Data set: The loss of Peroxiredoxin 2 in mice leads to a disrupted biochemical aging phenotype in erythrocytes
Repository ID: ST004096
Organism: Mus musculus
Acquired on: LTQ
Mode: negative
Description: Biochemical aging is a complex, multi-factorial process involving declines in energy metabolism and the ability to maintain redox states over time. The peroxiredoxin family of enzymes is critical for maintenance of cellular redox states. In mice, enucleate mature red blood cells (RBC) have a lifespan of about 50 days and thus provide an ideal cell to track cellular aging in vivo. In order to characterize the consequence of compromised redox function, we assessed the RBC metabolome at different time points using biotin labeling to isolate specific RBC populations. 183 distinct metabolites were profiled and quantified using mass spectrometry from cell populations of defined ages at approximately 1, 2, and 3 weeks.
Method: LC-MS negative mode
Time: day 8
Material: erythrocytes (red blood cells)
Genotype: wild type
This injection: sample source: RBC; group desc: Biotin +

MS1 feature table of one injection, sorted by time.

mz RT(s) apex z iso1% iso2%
329.0 212 3.3e3 - - -
314.2 212 1.9e3 - - -
326.3 212 1.8e3 - - -
398.0 212 1.5e3 - - -
338.6 212 1.5e3 - - -
462.4 212 1.4e3 - - -
613.7 212 1.4e3 - - -
313.2 212 3.8e3 - - -
867.7 212 1.5e3 - - -
308.8 212 1.4e3 - - -
228.2 213 4.5e3 - - -
482.8 213 1.5e3 - - -
500.7 213 1.4e3 - - -
623.4 213 1.3e3 - - -
263.1 213 1.6e3 - - -
202.3 214 4.6e3 - - -
434.3 214 2.0e3 - - -
300.2 214 1.7e3 - - -
531.9 214 1.4e3 - - -
329.8 214 1.4e3 - - -
723.9 214 1.4e3 - - -
576.4 214 1.3e3 - - -
362.4 214 1.3e3 - - -
345.1 215 1.6e3 - - -
366.3 215 1.3e3 - - -
265.2 215 1.6e3 - - -
718.7 215 1.5e3 - - -
330.3 216 2.3e3 - - -
266.1 216 1.3e3 - - -
589.8 216 1.3e3 - - -
469.2 216 3.9e3 - - -
470.2 216 2.1e3 - - -
328.2 216 2.0e3 - - -
353.3 216 1.6e3 - - -
471.4 216 1.5e3 - - -
287.0 217 2.5e3 - - -
424.7 217 1.9e3 - - -
620.5 217 1.6e3 - - -
477.1 217 1.6e3 - - -
268.3 217 1.6e3 - - -
